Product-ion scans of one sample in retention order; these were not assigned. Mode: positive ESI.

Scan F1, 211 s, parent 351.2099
m/z 351.211 = 100; 349.193 = 41; 349.155 = 14; 333.192 = 14; 315.189 = 6; 296.078 = 6; 294.147 = 6; 292.309 = 7; 292.026 = 6; 282.066 = 13; 281.080 = 10; 279.157 = 6; 263.162 = 6; 251.145 = 7; 251.127 = 7; 237.075 = 6; 224.043 = 6; 211.106 = 7; 201.117 = 5; 197.119 = 7; 171.137 = 9; 167.070 = 6; 158.110 = 6; 150.066 = 7; 139.065 = 7; 107.088 = 6; 99.048 = 9; 95.046 = 6.

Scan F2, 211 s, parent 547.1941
m/z 545.247 = 3; 409.973 = 2; 407.151 = 3; 368.173 = 3; 365.129 = 4; 339.099 = 3; 338.114 = 21; 338.078 = 5; 337.940 = 3; 337.160 = 4; 337.102 = 100; 336.715 = 3; 335.190 = 3; 335.160 = 3; 335.143 = 4; 309.079 = 3; 306.994 = 3; 290.105 = 4; 281.072 = 3; 280.990 = 3; 269.179 = 2; 261.137 = 3; 245.072 = 3; 234.061 = 3; 233.074 = 12; 229.141 = 3; 229.074 = 2; 164.038 = 3.

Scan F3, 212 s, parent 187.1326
m/z 187.136 = 100; 169.096 = 6; 163.112 = 6; 153.095 = 11; 151.943 = 12; 151.108 = 3; 146.048 = 2; 144.096 = 9; 141.103 = 10; 133.106 = 17; 133.074 = 7; 128.067 = 7; 124.116 = 16; 124.097 = 10; 123.112 = 23; 121.105 = 11; 111.079 = 8; 99.058 = 9; 93.060 = 13.

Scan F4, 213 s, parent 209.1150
m/z 193.147 = 27; 193.118 = 37; 192.113 = 46; 177.062 = 29; 177.020 = 26; 149.056 = 100; 135.122 = 34; 135.072 = 46; 134.000 = 29; 133.102 = 42; 109.096 = 59; 105.031 = 48; 93.016 = 42; 85.068 = 42.

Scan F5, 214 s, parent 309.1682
m/z 307.186 = 23; 307.144 = 100; 307.097 = 23; 293.188 = 27; 292.192 = 19; 291.129 = 18; 290.172 = 19; 265.055 = 27; 263.155 = 22; 263.091 = 26; 259.083 = 18; 249.179 = 20; 237.156 = 19; 209.135 = 19; 191.176 = 19; 191.057 = 27; 175.105 = 19; 175.089 = 17; 168.070 = 19; 167.108 = 28; 165.096 = 20; 162.069 = 21; 157.088 = 22; 137.094 = 15; 135.044 = 25; 109.064 = 18; 108.061 = 18; 105.035 = 22.

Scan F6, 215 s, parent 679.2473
m/z 367.144 = 5; 366.185 = 3; 366.140 = 19; 365.209 = 3; 365.134 = 100; 363.174 = 4; 351.223 = 3; 339.087 = 2; 338.110 = 9; 337.102 = 63; 337.027 = 2; 243.087 = 2.

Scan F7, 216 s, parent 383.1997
m/z 383.203 = 100; 381.218 = 65; 381.176 = 63; 364.255 = 17; 363.179 = 16; 362.254 = 17; 351.141 = 18; 339.231 = 16; 331.146 = 17; 321.172 = 17; 309.171 = 19; 309.116 = 18; 294.164 = 23; 291.219 = 17; 282.021 = 16; 268.134 = 22; 265.113 = 17; 250.104 = 17; 235.066 = 22; 233.057 = 20; 227.087 = 19; 207.132 = 17; 183.117 = 16; 181.087 = 25; 179.065 = 26; 165.104 = 25; 126.097 = 19; 123.044 = 65.

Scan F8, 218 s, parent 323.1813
m/z 323.181 = 100; 321.228 = 19; 321.158 = 47; 321.123 = 24; 321.073 = 24; 305.205 = 21; 305.179 = 51; 305.157 = 20; 283.251 = 22; 281.134 = 26; 277.173 = 19; 267.147 = 31; 267.042 = 33; 263.152 = 35; 263.127 = 20; 257.082 = 19; 253.053 = 21; 249.151 = 35; 227.181 = 34; 208.075 = 24; 185.159 = 19; 181.083 = 33; 179.109 = 22; 167.116 = 20; 135.079 = 23; 127.104 = 20; 123.082 = 17; 111.077 = 37.

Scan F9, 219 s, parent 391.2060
m/z 391.211 = 100; 389.258 = 52; 389.193 = 11; 389.133 = 12; 374.208 = 16; 373.202 = 16; 341.191 = 8; 333.019 = 8; 318.163 = 9; 307.110 = 9; 293.113 = 10; 279.089 = 10; 269.209 = 8; 268.933 = 7; 254.051 = 7; 249.154 = 9; 233.116 = 9; 227.130 = 13; 225.117 = 8; 219.013 = 8; 216.046 = 10; 209.092 = 10; 203.088 = 8; 190.085 = 8; 168.037 = 7; 167.035 = 7; 113.134 = 9; 105.032 = 7.

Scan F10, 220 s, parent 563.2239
m/z 561.264 = 2; 561.221 = 3; 440.726 = 2; 403.248 = 2; 381.150 = 2; 365.135 = 2; 351.169 = 3; 339.116 = 3; 338.110 = 33; 337.200 = 4; 337.102 = 100; 337.008 = 2; 324.151 = 2; 253.140 = 2; 251.118 = 3; 249.151 = 5; 249.111 = 14; 249.088 = 4; 181.091 = 2.

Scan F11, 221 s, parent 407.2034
m/z 407.203 = 100; 405.238 = 14; 405.192 = 35; 405.009 = 11; 391.245 = 12; 391.216 = 7; 389.112 = 9; 358.202 = 7; 337.223 = 8; 333.252 = 8; 309.176 = 9; 309.151 = 10; 303.095 = 10; 301.091 = 7; 257.045 = 15; 257.018 = 7; 251.122 = 29; 251.102 = 16; 249.135 = 7; 249.107 = 26; 245.081 = 10; 229.019 = 13; 225.106 = 9; 225.042 = 8; 207.103 = 15; 205.105 = 10; 188.974 = 8; 125.054 = 10.

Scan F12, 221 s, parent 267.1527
m/z 265.154 = 100; 265.124 = 38; 261.070 = 47; 251.135 = 42; 249.087 = 35; 248.173 = 54; 247.082 = 30; 232.127 = 48; 231.138 = 38; 230.099 = 45; 229.082 = 40; 223.042 = 33; 221.142 = 40; 218.093 = 73; 209.123 = 37; 207.183 = 51; 207.058 = 64; 203.134 = 46; 189.117 = 29; 173.094 = 38; 157.049 = 32; 155.082 = 45; 143.059 = 40; 129.050 = 70; 109.048 = 41; 107.085 = 49; 99.042 = 55; 91.049 = 46.

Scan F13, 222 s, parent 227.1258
m/z 227.124 = 100; 221.011 = 15; 214.099 = 14; 211.098 = 17; 211.083 = 13; 209.154 = 23; 205.046 = 4; 202.039 = 11; 193.039 = 9; 185.848 = 3; 173.133 = 9; 169.105 = 10; 128.112 = 7; 127.111 = 15; 127.070 = 8; 127.041 = 13; 121.055 = 17; 119.083 = 13; 110.091 = 4; 109.107 = 9; 105.030 = 32; 104.047 = 10.

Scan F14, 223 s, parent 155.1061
m/z 155.104 = 100; 138.101 = 5; 137.094 = 8; 119.083 = 9; 117.068 = 4; 114.025 = 2; 113.057 = 6; 111.147 = 1; 109.099 = 26; 105.039 = 2; 101.062 = 10; 100.053 = 3; 99.079 = 4; 99.042 = 5; 98.026 = 3; 96.093 = 5; 96.051 = 4; 95.088 = 41; 95.067 = 6; 95.051 = 2; 94.074 = 4; 93.068 = 10; 91.044 = 2.

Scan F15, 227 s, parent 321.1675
m/z 321.165 = 100; 319.282 = 5; 319.223 = 7; 319.190 = 9; 319.148 = 36; 305.214 = 6; 304.133 = 6; 303.144 = 9; 292.183 = 5; 285.151 = 6; 278.112 = 5; 261.097 = 5; 246.085 = 7; 227.113 = 6; 213.117 = 10; 204.068 = 7; 203.056 = 20; 197.128 = 7; 190.014 = 5; 179.139 = 5; 175.072 = 6; 171.099 = 6; 168.111 = 6; 165.087 = 7; 163.043 = 10; 126.020 = 7; 105.035 = 8; 99.041 = 10.

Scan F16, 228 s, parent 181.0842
m/z 181.083 = 100; 160.072 = 28; 159.968 = 10; 142.956 = 4; 128.943 = 11; 125.060 = 12; 124.074 = 20.

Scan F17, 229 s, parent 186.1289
m/z 186.132 = 63; 182.129 = 16; 181.137 = 8; 181.092 = 20; 179.105 = 9; 179.045 = 5; 167.109 = 29; 164.030 = 12; 163.112 = 100; 163.073 = 11; 163.009 = 25; 126.097 = 13; 121.031 = 25; 112.993 = 17; 97.067 = 26.

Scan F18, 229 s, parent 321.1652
m/z 321.162 = 100; 319.226 = 29; 319.185 = 16; 319.150 = 21; 315.068 = 12; 305.206 = 10; 305.178 = 10; 305.140 = 14; 303.191 = 21; 299.101 = 11; 297.051 = 16; 279.219 = 23; 276.203 = 14; 267.205 = 12; 259.092 = 12; 245.126 = 11; 229.042 = 20; 217.118 = 12; 215.101 = 22; 204.072 = 11; 203.067 = 47; 202.139 = 12; 183.124 = 21; 139.082 = 14; 105.030 = 13; 101.093 = 19; 99.082 = 14; 97.061 = 17.

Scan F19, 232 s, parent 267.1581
m/z 265.253 = 33; 251.169 = 80; 251.136 = 56; 250.169 = 35; 250.092 = 79; 249.165 = 39; 249.110 = 90; 241.068 = 49; 233.121 = 49; 232.090 = 48; 225.109 = 63; 223.095 = 71; 223.077 = 31; 215.021 = 66; 208.104 = 40; 207.117 = 55; 189.097 = 68; 181.122 = 100; 175.041 = 60; 173.138 = 48; 169.094 = 39; 159.111 = 55; 159.071 = 53; 153.013 = 84; 149.094 = 89; 127.118 = 36; 111.068 = 70.

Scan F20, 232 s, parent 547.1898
m/z 545.310 = 5; 529.282 = 3; 513.248 = 3; 473.371 = 2; 383.146 = 3; 373.190 = 2; 351.209 = 3; 339.105 = 4; 338.108 = 19; 338.012 = 3; 337.102 = 100; 336.973 = 6; 336.186 = 5; 335.177 = 5; 295.126 = 2; 241.102 = 3; 239.144 = 3; 233.081 = 15; 233.051 = 8; 231.044 = 3; 217.025 = 3; 211.107 = 3; 191.073 = 2; 179.001 = 3; 177.088 = 3; 171.117 = 2; 160.796 = 8; 142.108 = 4.

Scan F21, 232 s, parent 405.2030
m/z 403.200 = 30; 388.194 = 39; 388.158 = 15; 387.201 = 100; 373.214 = 16; 369.189 = 19; 337.107 = 15; 331.213 = 17; 319.072 = 15; 246.142 = 21; 245.137 = 48; 233.088 = 23; 231.122 = 18; 229.141 = 15; 227.167 = 16; 227.126 = 100; 227.096 = 31; 217.108 = 33; 213.110 = 26; 199.094 = 33; 197.100 = 19; 190.120 = 15; 189.104 = 33; 187.084 = 16; 175.104 = 18; 170.110 = 17; 143.070 = 15; 119.061 = 15.

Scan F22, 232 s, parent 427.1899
m/z 427.191 = 100; 425.215 = 89; 411.269 = 12; 411.205 = 12; 410.101 = 10; 352.230 = 12; 337.076 = 11; 319.069 = 9; 317.210 = 13; 299.056 = 9; 282.193 = 9; 267.152 = 15; 266.079 = 8; 257.032 = 12; 250.149 = 12; 245.051 = 10; 227.156 = 9; 221.115 = 12; 217.147 = 9; 213.104 = 9; 210.080 = 14; 209.120 = 10; 203.144 = 10; 193.065 = 9; 183.119 = 9; 183.030 = 10; 165.095 = 12; 156.057 = 13.

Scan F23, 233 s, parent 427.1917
m/z 427.193 = 100; 425.214 = 70; 425.144 = 7; 412.232 = 12; 409.112 = 7; 408.148 = 9; 392.085 = 12; 389.186 = 7; 349.152 = 8; 345.122 = 10; 334.190 = 7; 259.158 = 13; 249.188 = 8; 233.076 = 7; 232.072 = 9; 218.052 = 9; 209.144 = 8; 209.108 = 7; 202.116 = 8; 181.091 = 8; 180.099 = 7; 174.133 = 7; 169.093 = 14; 127.110 = 10; 127.079 = 14; 123.037 = 9; 111.073 = 8; 109.055 = 7.

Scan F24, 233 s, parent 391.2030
m/z 389.197 = 100; 374.239 = 16; 374.159 = 18; 373.218 = 93; 371.128 = 13; 355.221 = 26; 353.154 = 13; 273.115 = 15; 249.053 = 18; 245.137 = 83; 243.158 = 17; 234.082 = 14; 233.123 = 25; 233.080 = 32; 231.123 = 17; 227.122 = 18; 219.094 = 14; 217.138 = 50; 213.097 = 25; 204.144 = 21; 203.121 = 13; 189.115 = 15; 181.055 = 13; 176.103 = 15; 167.082 = 18; 149.057 = 15; 129.051 = 18; 121.077 = 13.

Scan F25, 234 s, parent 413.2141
m/z 413.214 = 100; 411.210 = 23; 411.159 = 53; 411.131 = 24; 397.151 = 12; 395.242 = 10; 377.282 = 10; 352.140 = 14; 347.136 = 12; 296.213 = 9; 241.128 = 16; 239.120 = 9; 231.026 = 10; 227.105 = 11; 214.238 = 8; 207.096 = 10; 207.047 = 9; 204.015 = 9; 199.075 = 8; 189.092 = 14; 179.109 = 10; 177.124 = 9; 169.084 = 12; 165.077 = 17; 151.073 = 9; 139.105 = 8; 123.070 = 10; 123.046 = 9.

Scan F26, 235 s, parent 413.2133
m/z 413.214 = 100; 411.255 = 3; 411.191 = 14; 397.217 = 5; 397.155 = 3; 395.277 = 3; 395.225 = 4; 385.105 = 3; 379.236 = 4; 370.093 = 3; 351.181 = 3; 296.321 = 5; 279.206 = 4; 261.120 = 4; 251.151 = 3; 227.129 = 3; 219.139 = 3; 211.123 = 4; 211.089 = 7; 185.018 = 4; 158.108 = 4; 156.108 = 6; 155.070 = 3; 155.037 = 4; 143.070 = 3; 109.060 = 3; 107.085 = 5; 99.044 = 4.

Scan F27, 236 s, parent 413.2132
m/z 413.214 = 100; 411.207 = 20; 411.157 = 26; 411.125 = 9; 395.241 = 9; 395.013 = 10; 393.129 = 11; 373.202 = 9; 359.200 = 9; 356.132 = 9; 355.132 = 10; 354.183 = 9; 343.236 = 9; 292.119 = 13; 261.023 = 9; 252.155 = 11; 251.154 = 11; 245.125 = 10; 245.050 = 9; 241.108 = 10; 239.159 = 9; 235.137 = 10; 211.104 = 9; 187.082 = 12; 159.115 = 11; 137.055 = 9; 123.066 = 10; 119.093 = 9.

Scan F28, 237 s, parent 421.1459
m/z 421.145 = 100; 419.227 = 15; 404.239 = 3; 383.177 = 2; 369.265 = 2; 344.124 = 3; 335.185 = 3; 309.182 = 3; 294.097 = 3; 290.215 = 3; 275.142 = 2; 274.104 = 3; 271.270 = 2; 248.994 = 3; 247.145 = 3; 245.101 = 2; 237.021 = 2; 233.093 = 2; 222.141 = 3; 219.044 = 3; 195.137 = 3; 190.085 = 2; 187.116 = 3; 179.063 = 3; 175.064 = 3; 163.101 = 3; 137.132 = 2; 111.077 = 3.

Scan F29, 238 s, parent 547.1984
m/z 545.209 = 4; 541.727 = 4; 489.238 = 3; 392.213 = 4; 365.134 = 7; 347.155 = 6; 339.108 = 6; 338.110 = 23; 337.101 = 100; 336.995 = 3; 336.957 = 4; 336.169 = 4; 321.113 = 5; 301.090 = 6; 279.113 = 4; 249.179 = 4; 235.096 = 4; 233.077 = 23; 233.046 = 8; 223.084 = 3; 208.962 = 4; 201.045 = 4; 192.065 = 3; 181.060 = 4; 165.081 = 5; 164.985 = 3; 118.063 = 4; 115.961 = 5.

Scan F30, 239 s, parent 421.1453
m/z 421.143 = 100; 419.237 = 37; 419.150 = 8; 405.240 = 7; 383.219 = 6; 381.090 = 5; 379.144 = 6; 362.207 = 6; 331.201 = 6; 305.109 = 6; 293.181 = 6; 286.140 = 8; 279.161 = 6; 275.218 = 7; 263.118 = 5; 261.114 = 8; 258.192 = 6; 249.155 = 10; 245.125 = 10; 233.079 = 10; 209.053 = 7; 182.084 = 8; 180.981 = 6; 173.122 = 6; 165.129 = 6; 163.068 = 8; 153.114 = 5; 133.058 = 8.

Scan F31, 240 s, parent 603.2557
m/z 367.136 = 5; 366.136 = 15; 365.221 = 2; 365.132 = 100; 363.173 = 2; 262.114 = 3; 261.108 = 20.

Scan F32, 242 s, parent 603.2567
m/z 367.213 = 4; 367.183 = 2; 367.139 = 9; 366.132 = 20; 365.191 = 4; 365.136 = 100; 364.155 = 2; 337.107 = 3; 262.119 = 3; 261.108 = 20; 243.081 = 3; 223.125 = 2.

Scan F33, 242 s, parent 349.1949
m/z 349.197 = 100; 347.200 = 4; 333.190 = 4; 331.200 = 3; 329.210 = 2; 295.204 = 3; 285.051 = 2; 281.097 = 2; 275.197 = 3; 265.099 = 2; 251.124 = 2; 251.089 = 2; 235.134 = 3; 223.120 = 2; 215.179 = 2; 195.027 = 2; 189.110 = 3; 185.101 = 2; 183.092 = 2; 179.089 = 2; 161.889 = 3; 156.106 = 2; 139.107 = 3; 139.043 = 2; 123.031 = 2; 110.949 = 3; 109.107 = 4; 98.067 = 2.

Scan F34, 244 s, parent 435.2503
m/z 435.247 = 100; 433.256 = 15; 433.224 = 16; 417.263 = 7; 416.211 = 7; 401.196 = 6; 377.185 = 13; 361.163 = 9; 355.061 = 5; 336.181 = 7; 320.161 = 6; 319.155 = 8; 318.377 = 9; 313.100 = 7; 281.131 = 7; 276.015 = 5; 275.003 = 5; 261.072 = 10; 246.137 = 5; 233.066 = 6; 232.134 = 5; 231.123 = 9; 211.082 = 5; 189.090 = 6; 181.049 = 5; 175.149 = 8; 163.113 = 8; 137.052 = 5.

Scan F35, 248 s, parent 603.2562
m/z 601.374 = 4; 583.224 = 5; 581.149 = 5; 569.263 = 5; 491.136 = 4; 407.045 = 5; 403.136 = 4; 366.138 = 24; 365.200 = 5; 365.132 = 100; 365.052 = 4; 337.115 = 9; 333.177 = 4; 291.173 = 4; 291.084 = 5; 289.094 = 4; 287.148 = 5; 287.085 = 4; 274.072 = 6; 269.097 = 7; 262.112 = 7; 261.107 = 20; 261.080 = 14; 183.103 = 7; 175.144 = 4; 159.069 = 5; 144.043 = 4; 125.098 = 5.

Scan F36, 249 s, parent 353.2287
m/z 353.227 = 100; 351.216 = 11; 351.164 = 4; 351.125 = 1; 334.163 = 1; 307.196 = 2; 305.147 = 1; 294.207 = 1; 282.246 = 2; 276.085 = 1; 257.205 = 2; 254.079 = 1; 243.197 = 1; 233.071 = 1; 221.183 = 1; 213.112 = 2; 212.091 = 1; 209.122 = 1; 205.102 = 1; 200.258 = 1; 199.061 = 1; 194.119 = 1; 190.132 = 1; 185.134 = 2; 173.117 = 2; 172.085 = 1; 149.087 = 2; 133.100 = 1.

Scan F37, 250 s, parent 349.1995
m/z 349.197 = 100; 347.180 = 49; 331.168 = 17; 314.201 = 16; 313.234 = 20; 310.218 = 14; 295.228 = 27; 294.213 = 14; 293.202 = 35; 270.120 = 23; 230.169 = 13; 227.134 = 14; 214.126 = 20; 213.139 = 33; 189.116 = 19; 187.088 = 15; 183.120 = 13; 177.140 = 20; 173.117 = 53; 155.107 = 13; 149.137 = 16; 141.038 = 18; 139.112 = 37; 135.085 = 13; 133.047 = 14; 127.078 = 19; 101.063 = 15; 95.092 = 19.

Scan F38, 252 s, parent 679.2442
m/z 385.198 = 2; 369.182 = 3; 367.211 = 4; 367.131 = 4; 366.140 = 24; 365.194 = 2; 365.131 = 100; 365.055 = 5; 339.109 = 3; 338.104 = 15; 337.103 = 66; 337.012 = 3; 281.137 = 2.

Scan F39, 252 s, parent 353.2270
m/z 353.230 = 100; 351.213 = 82; 351.191 = 45; 333.168 = 11; 317.171 = 10; 315.194 = 11; 309.135 = 11; 290.059 = 10; 284.185 = 13; 281.149 = 12; 279.160 = 17; 274.179 = 15; 271.141 = 11; 255.129 = 14; 254.168 = 11; 248.180 = 14; 243.110 = 14; 237.147 = 15; 213.110 = 11; 197.069 = 13; 181.085 = 12; 176.078 = 12; 163.074 = 12; 159.098 = 10; 127.071 = 12; 125.052 = 10; 109.103 = 10; 99.078 = 15.

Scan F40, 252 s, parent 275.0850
m/z 275.085 = 100; 273.257 = 8; 273.227 = 6; 267.106 = 4; 259.192 = 5; 253.013 = 10; 223.171 = 8; 211.170 = 7; 209.082 = 5; 158.086 = 6; 157.085 = 8; 135.107 = 10; 121.102 = 8; 105.070 = 13; 99.079 = 8.

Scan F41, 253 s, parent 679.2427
m/z 369.154 = 2; 367.204 = 3; 367.176 = 2; 367.137 = 2; 366.136 = 22; 365.136 = 100; 339.066 = 2; 338.106 = 12; 337.103 = 61; 337.036 = 4; 337.006 = 2; 125.063 = 2.

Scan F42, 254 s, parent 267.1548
m/z 267.152 = 100; 249.142 = 29; 248.200 = 11; 247.078 = 10; 245.041 = 5; 237.102 = 18; 231.140 = 17; 221.157 = 12; 201.147 = 16; 188.118 = 9; 175.148 = 24; 174.097 = 16; 173.092 = 15; 163.147 = 15; 159.113 = 21; 112.018 = 16; 109.090 = 19; 93.071 = 17.

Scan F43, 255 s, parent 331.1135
m/z 331.112 = 100; 329.235 = 3; 329.193 = 6; 315.013 = 6; 311.187 = 5; 297.201 = 6; 293.214 = 4; 279.234 = 4; 268.942 = 4; 265.874 = 6; 264.229 = 4; 259.212 = 3; 245.093 = 5; 235.093 = 4; 216.136 = 3; 187.010 = 5; 185.080 = 4; 165.084 = 3; 161.100 = 5; 157.100 = 4; 149.059 = 38; 148.920 = 5; 137.070 = 7; 121.104 = 7; 105.071 = 6; 105.035 = 3; 97.099 = 5; 95.081 = 4.

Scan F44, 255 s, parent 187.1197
m/z 187.119 = 100; 169.128 = 15; 164.117 = 3; 144.011 = 15.

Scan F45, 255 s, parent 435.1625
m/z 435.161 = 62; 433.254 = 18; 433.205 = 14; 419.243 = 5; 416.224 = 10; 416.125 = 5; 415.227 = 72; 401.185 = 4; 398.185 = 5; 397.214 = 17; 377.138 = 5; 317.140 = 9; 257.106 = 4; 246.139 = 14; 245.137 = 100; 235.130 = 10; 228.131 = 10; 227.127 = 55; 227.081 = 8; 227.057 = 6; 189.114 = 14; 189.099 = 11; 171.101 = 9; 153.094 = 5; 125.098 = 11; 107.085 = 5; 97.103 = 6; 95.052 = 4.

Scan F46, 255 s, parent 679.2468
m/z 471.187 = 3; 367.140 = 4; 366.137 = 25; 365.215 = 3; 365.132 = 100; 364.993 = 4; 363.198 = 3; 339.126 = 2; 338.104 = 13; 337.102 = 44.

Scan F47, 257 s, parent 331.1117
m/z 329.193 = 11; 316.116 = 7; 315.070 = 8; 314.274 = 10; 313.290 = 6; 313.205 = 10; 312.259 = 7; 296.185 = 6; 293.208 = 12; 275.221 = 5; 269.074 = 8; 267.186 = 11; 259.159 = 6; 253.175 = 9; 249.189 = 17; 241.034 = 6; 199.173 = 5; 185.061 = 7; 181.118 = 7; 181.006 = 8; 177.088 = 19; 173.115 = 9; 149.061 = 100; 149.026 = 8; 143.071 = 8; 141.090 = 6; 121.055 = 6; 93.072 = 7.

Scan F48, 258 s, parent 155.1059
m/z 155.104 = 92; 109.104 = 100; 109.082 = 20; 105.035 = 15; 99.044 = 20; 95.051 = 17.

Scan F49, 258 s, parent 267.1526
m/z 267.154 = 100; 263.062 = 7; 251.212 = 8; 251.187 = 11; 249.185 = 16; 249.065 = 11; 234.092 = 7; 233.137 = 8; 231.142 = 4; 207.167 = 10; 203.102 = 11; 203.033 = 9; 197.124 = 10; 197.005 = 9; 167.039 = 10; 164.086 = 13; 126.094 = 11; 123.080 = 11; 113.062 = 7; 93.068 = 9.

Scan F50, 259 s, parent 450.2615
m/z 448.230 = 15; 447.260 = 14; 433.234 = 15; 417.224 = 12; 416.234 = 30; 415.231 = 86; 415.153 = 10; 404.253 = 10; 398.216 = 20; 397.218 = 23; 319.153 = 9; 301.074 = 8; 263.062 = 9; 251.130 = 13; 247.079 = 12; 245.134 = 72; 245.109 = 23; 245.075 = 28; 228.129 = 17; 227.124 = 100; 227.063 = 22; 209.050 = 12; 189.109 = 26; 171.095 = 10; 169.083 = 9; 125.095 = 15; 109.062 = 9; 101.061 = 8.

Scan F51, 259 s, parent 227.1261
m/z 227.125 = 100; 221.012 = 7; 211.054 = 7; 209.151 = 5; 209.124 = 7; 189.109 = 6; 163.114 = 7; 157.087 = 8; 142.996 = 4; 139.078 = 8; 129.167 = 4; 127.108 = 11; 125.087 = 9; 122.080 = 5; 109.104 = 8; 107.086 = 7; 105.036 = 4; 101.099 = 9.

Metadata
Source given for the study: environmental samples
Mass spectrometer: maXis
This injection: material: soil swab near human cadaver; treatment: cadaver decomposition; method: reverse phase C18, positive ESI, maXis II; setting: semi-arid steppe facility
Data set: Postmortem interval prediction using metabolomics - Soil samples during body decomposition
